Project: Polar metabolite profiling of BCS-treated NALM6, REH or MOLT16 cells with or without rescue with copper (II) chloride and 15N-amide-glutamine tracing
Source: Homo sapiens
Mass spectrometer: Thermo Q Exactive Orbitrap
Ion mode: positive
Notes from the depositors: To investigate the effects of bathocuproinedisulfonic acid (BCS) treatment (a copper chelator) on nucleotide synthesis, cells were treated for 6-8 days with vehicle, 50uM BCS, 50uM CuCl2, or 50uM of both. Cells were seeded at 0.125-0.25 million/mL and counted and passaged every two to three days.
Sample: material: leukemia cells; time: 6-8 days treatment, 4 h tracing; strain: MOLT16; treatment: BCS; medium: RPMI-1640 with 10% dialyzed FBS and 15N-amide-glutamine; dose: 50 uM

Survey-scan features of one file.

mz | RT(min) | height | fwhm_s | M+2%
209.103 | 0.09 | 4.8e5 | 15 | -
211.119 | 0.09 | 4.1e5 | 9 | -
218.104 | 0.09 | 4.1e5 | 15 | -
232.119 | 0.09 | 3.7e5 | 14 | -
216.124 | 0.09 | 3.4e5 | 9 | -
234.134 | 0.09 | 3.1e5 | 6 | -
186.088 | 0.09 | 3.1e5 | 9 | -
221.103 | 0.09 | 3.1e5 | 9 | -
194.093 | 0.09 | 3.0e5 | 11 | -
180.077 | 0.09 | 3.0e5 | 6 | -
196.108 | 0.09 | 2.9e5 | 9 | -
259.129 | 0.09 | 2.9e5 | 6 | -
187.098 | 0.09 | 2.2e5 | 9 | -
246.134 | 0.09 | 2.2e5 | 20 | -
204.088 | 0.09 | 2.2e5 | 14 | -
166.061 | 0.09 | 2.0e5 | 11 | -
151.087 | 0.09 | 1.9e5 | 38 | -
98.060 | 0.14 | 8.6e4 | 27 | -
300.200 | 0.19 | 7.3e4 | 50 | -
72.081 | 0.19 | 7.0e4 | 24 | -
237.163 | 0.19 | 6.3e4 | 47 | -
147.077 | 0.22 | 1.2e5 | 20 | -
518.257 | 0.22 | 9.9e4 | 15 | -
283.078 | 0.22 | 9.7e4 | 50 | -
98.079 | 0.22 | 9.0e4 | 18 | -
230.175 | 0.22 | 5.4e4 | 14 | -
168.096 | 0.27 | 8.1e4 | 26 | -
206.067 | 0.27 | 6.6e4 | 11 | -
200.165 | 0.29 | 9.5e4 | 9 | -
231.099 | 0.32 | 8.4e4 | 14 | -
681.477 | 0.32 | 8.0e4 | 14 | -
166.072 | 0.32 | 7.0e4 | 15 | -
178.073 | 0.32 | 6.8e4 | 11 | -
431.383 | 0.34 | 6.0e4 | 9 | -
219.057 | 0.39 | 8.0e4 | 24 | -
142.086 | 0.42 | 7.7e4 | 48 | -
192.114 | 0.44 | 1.1e5 | 15 | -
290.135 | 0.44 | 9.5e4 | 14 | -
237.098 | 0.44 | 9.4e4 | 29 | -
230.140 | 0.44 | 9.0e4 | 18 | -
